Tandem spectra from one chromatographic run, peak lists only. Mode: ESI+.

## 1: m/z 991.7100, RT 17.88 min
* 905.5649 ... 999
* 963.6765 ... 990
* 973.6157 ... 752
* 838.6278 ... 579
* 964.6620 ... 487
* 906.5792 ... 470
* 974.5775 ... 428
* 890.5455 ... 381
* 860.6036 ... 375
* 864.5776 ... 345
* 859.8030 ... 295
* 654.4639 ... 279
* 839.5564 ... 269
* 921.4567 ... 221

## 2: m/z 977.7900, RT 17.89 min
* 749.5427 ... 999
* 663.5220 ... 943
* 949.5940 ... 775
* 959.4875 ... 706
* 891.5736 ... 543
* 596.5310 ... 281
* 679.5742 ... 210
* 731.5537 ... 205
* 824.6427 ... 197
* 863.5839 ... 183
* 864.5508 ... 174
* 907.5330 ... 164
* 750.6374 ... 148
* 879.4913 ... 144

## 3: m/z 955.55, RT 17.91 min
* 937.5479 ... 999
* 824.4993 ... 145
* 938.4611 ... 133
* 841.6191 ... 131
* 728.5875 ... 126
* 321.3155 ... 126
* 828.1868 ... 79
* 554.2760 ... 79
* 774.2966 ... 77
* 689.5866 ... 77
* 482.4041 ... 66
* 452.1140 ... 58
* 799.9431 ... 57
* 409.4473 ... 52

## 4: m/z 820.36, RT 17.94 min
* 661.3014 ... 999
* 689.4384 ... 750
* 577.4747 ... 711
* 655.5529 ... 541
* 637.3009 ... 483
* 622.0626 ... 479
* 638.6221 ... 448
* 678.6731 ... 395
* 693.3217 ... 329
* 801.3905 ... 326
* 723.8574 ... 294
* 592.6252 ... 274
* 569.3253 ... 264
* 398.4508 ... 244

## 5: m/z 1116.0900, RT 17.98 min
* 873.4082 ... 999
* 872.6497 ... 253
* 444.1712 ... 125
* 655.3610 ... 124
* 871.6870 ... 103
* 462.1293 ... 102
* 1098.6364 ... 78
* 1097.7708 ... 56
* 643.4126 ... 54
* 855.4822 ... 45

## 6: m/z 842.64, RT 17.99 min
* 695.5264 ... 999
* 694.6667 ... 269
* 696.5176 ... 267
* 741.5542 ... 113

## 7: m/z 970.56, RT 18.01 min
* 952.6327 ... 999
* 951.6030 ... 675
* 592.2648 ... 272
* 667.4120 ... 145
* 926.4185 ... 126
* 925.5115 ... 114
* 842.3607 ... 113
* 593.4156 ... 107
* 843.4052 ... 98
* 668.4387 ... 94
* 649.5834 ... 91
* 497.2418 ... 62
* 754.2769 ... 60
* 753.3781 ... 59

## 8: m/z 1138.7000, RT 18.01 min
* 1094.5813 ... 999
* 1095.5605 ... 596
* 1120.5233 ... 150
* 1006.5304 ... 127
* 1121.5687 ... 95
* 1076.5380 ... 91
* 793.3736 ... 88
* 1110.5345 ... 83
* 1111.6069 ... 74
* 995.5533 ... 66
* 1007.6490 ... 55
* 895.6361 ... 52
* 1039.4774 ... 46
* 1077.5999 ... 43

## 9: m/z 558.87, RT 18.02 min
* 462.1542 ... 999
* 244.1725 ... 219
* 444.1684 ... 156
* 502.2456 ... 73
* 419.1627 ... 68
* 544.9198 ... 59
* 463.2028 ... 59

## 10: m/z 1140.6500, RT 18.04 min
* 1095.5935 ... 999
* 1096.6051 ... 539
* 1121.5526 ... 177
* 1097.5886 ... 145
* 1122.6321 ... 127
* 1094.7870 ... 116
* 1007.5542 ... 98
* 1111.5906 ... 93
* 1077.5371 ... 69
* 794.4103 ... 55
* 1040.5045 ... 51
* 1112.5927 ... 50
* 896.4122 ... 49
* 1008.5580 ... 48

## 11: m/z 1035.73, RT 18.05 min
* 949.5657 ... 999
* 1007.6095 ... 958
* 1017.6338 ... 546
* 882.6249 ... 502
* 904.5945 ... 484
* 1008.6963 ... 447
* 950.6168 ... 415
* 1018.6202 ... 260
* 934.6740 ... 240
* 965.5685 ... 237
* 883.6606 ... 225
* 903.5535 ... 220
* 908.5997 ... 220
* 894.5116 ... 189

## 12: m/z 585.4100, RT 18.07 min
* 368.1666 ... 999
* 254.9738 ... 634
* 512.2065 ... 285
* 227.1209 ... 196
* 513.3053 ... 114
* 563.8873 ... 92
* 331.1650 ... 85
* 576.7896 ... 43

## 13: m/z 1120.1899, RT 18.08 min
* 876.4436 ... 999
* 875.6190 ... 732
* 874.8530 ... 316
* 1101.3752 ... 116

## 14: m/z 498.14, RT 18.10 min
* 383.4521 ... 999
* 488.5081 ... 310
* 384.3944 ... 137
* 432.1139 ... 124
* 420.8771 ... 85
* 432.8767 ... 64
* 489.3436 ... 62
* 441.7253 ... 56
* 425.9131 ... 56
* 454.7906 ... 50
* 306.7270 ... 42
* 433.9410 ... 40

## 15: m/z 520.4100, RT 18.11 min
* 380.2678 ... 999
* 448.3242 ... 423
* 502.3263 ... 268
* 308.1456 ... 160
* 381.2813 ... 79
* 449.3609 ... 49
* 324.2786 ... 47

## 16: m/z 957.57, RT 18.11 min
* 938.5994 ... 999
* 939.7092 ... 152
* 829.3778 ... 142
* 843.4479 ... 111
* 786.3425 ... 71
* 659.3623 ... 60
* 825.5592 ... 43
* 690.5248 ... 40

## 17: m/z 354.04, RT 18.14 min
* 344.2929 ... 999
* 336.2258 ... 727
* 239.1620 ... 493
* 323.3073 ... 413
* 281.2031 ... 322
* 335.3037 ... 238
* 283.2788 ... 228
* 138.0886 ... 222
* 308.1245 ... 210
* 320.2011 ... 209
* 251.2346 ... 194
* 294.2883 ... 173
* 221.1501 ... 170
* 302.9309 ... 149

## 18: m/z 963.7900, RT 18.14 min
* 877.5219 ... 999
* 935.6560 ... 814
* 832.6060 ... 578
* 878.6349 ... 453
* 906.6902 ... 443
* 810.6476 ... 437
* 936.7284 ... 426
* 945.6038 ... 334
* 893.5717 ... 304
* 626.4149 ... 256
* 831.6150 ... 201
* 765.5847 ... 199
* 833.6014 ... 181
* 864.5813 ... 175

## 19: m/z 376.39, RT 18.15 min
* 151.9531 ... 999
* 208.0432 ... 763
* 175.9467 ... 119
* 189.9758 ... 65

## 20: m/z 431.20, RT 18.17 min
* 413.4073 ... 999
* 283.3144 ... 109
* 403.3046 ... 107
* 311.3477 ... 85
* 391.2961 ... 73
* 417.2069 ... 62
* 289.1256 ... 54
* 287.9630 ... 52
* 398.3896 ... 46
* 134.1461 ... 44
* 336.3078 ... 44

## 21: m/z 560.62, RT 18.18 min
* 462.1794 ... 999
* 463.2434 ... 682
* 464.3237 ... 302
* 244.1447 ... 169
* 545.8831 ... 97
* 503.0923 ... 96
* 444.1568 ... 85
* 245.1356 ... 76
* 445.1940 ... 75
* 420.1419 ... 55
* 315.0232 ... 50
* 329.0855 ... 44

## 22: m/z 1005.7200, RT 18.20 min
* 977.6530 ... 999
* 919.5226 ... 935
* 987.5226 ... 542
* 874.5912 ... 534
* 852.6620 ... 475
* 978.6115 ... 453
* 920.5514 ... 372
* 988.6652 ... 282
* 873.6077 ... 253
* 878.5574 ... 231
* 864.5118 ... 220
* 935.6581 ... 209
* 853.5717 ... 199
* 904.5784 ... 196

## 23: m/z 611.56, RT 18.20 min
* 567.4274 ... 999
* 568.5060 ... 389
* 538.4100 ... 287
* 537.4644 ... 271
* 565.4337 ... 253
* 566.6628 ... 141
* 539.3969 ... 109
* 551.4345 ... 81
* 579.3838 ... 47

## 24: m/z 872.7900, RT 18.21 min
* 655.2698 ... 999
* 599.3082 ... 629
* 776.3678 ... 497
* 381.3336 ... 453
* 528.2313 ... 406
* 855.3475 ... 367
* 425.2601 ... 359
* 837.4954 ... 290
* 611.2641 ... 270
* 643.1935 ... 203
* 397.2302 ... 188
* 774.2585 ... 172
* 756.3843 ... 154
* 558.3218 ... 138

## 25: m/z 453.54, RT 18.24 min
* 435.2926 ... 999
* 366.2812 ... 504
* 436.3806 ... 173
* 348.1950 ... 81
* 421.3224 ... 70
* 367.3304 ... 55
* 227.1807 ... 55

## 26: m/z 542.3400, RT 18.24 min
* 470.2795 ... 999
* 524.1187 ... 314
* 302.1252 ... 248
* 385.9966 ... 118

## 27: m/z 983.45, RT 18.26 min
* 965.6702 ... 999
* 606.2977 ... 195
* 592.3264 ... 100
* 681.4187 ... 97
* 842.5333 ... 85
* 939.4957 ... 74
* 663.4540 ... 72
* 856.3984 ... 67
* 767.2423 ... 54

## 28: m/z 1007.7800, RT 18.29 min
* 978.6434 ... 999
* 920.6344 ... 765
* 988.6154 ... 567
* 853.6904 ... 377
* 875.5823 ... 344
* 874.6797 ... 321
* 607.4454 ... 305
* 989.5909 ... 291
* 979.7197 ... 277
* 880.4891 ... 269
* 921.6376 ... 261
* 936.4990 ... 230
* 879.6116 ... 201
* 905.6041 ... 187

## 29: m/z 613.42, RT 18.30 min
* 569.4502 ... 999
* 539.5054 ... 272
* 567.4457 ... 224
* 540.4174 ... 175
* 568.5625 ... 141
* 570.5071 ... 134
* 538.6970 ... 91
* 553.5577 ... 49
* 581.3444 ... 47
* 595.4131 ... 40

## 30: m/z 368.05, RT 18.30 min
* 350.3878 ... 999
* 229.9847 ... 669
* 349.3395 ... 469
* 285.0046 ... 444
* 322.1128 ... 429
* 303.2309 ... 400
* 209.9739 ... 356
* 359.1971 ... 308
* 158.9250 ... 252
* 286.2441 ... 230
* 178.0011 ... 226
* 180.9716 ... 220
* 172.2089 ... 219
* 251.1855 ... 206

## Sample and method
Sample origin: Okeania plumata
MS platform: LTQ Advantage Max spectrometer
Method: LTQ Advantage Max
Material: cyanobacteria
Dataset: Cyanobacteria, Okeania plumata
Accession: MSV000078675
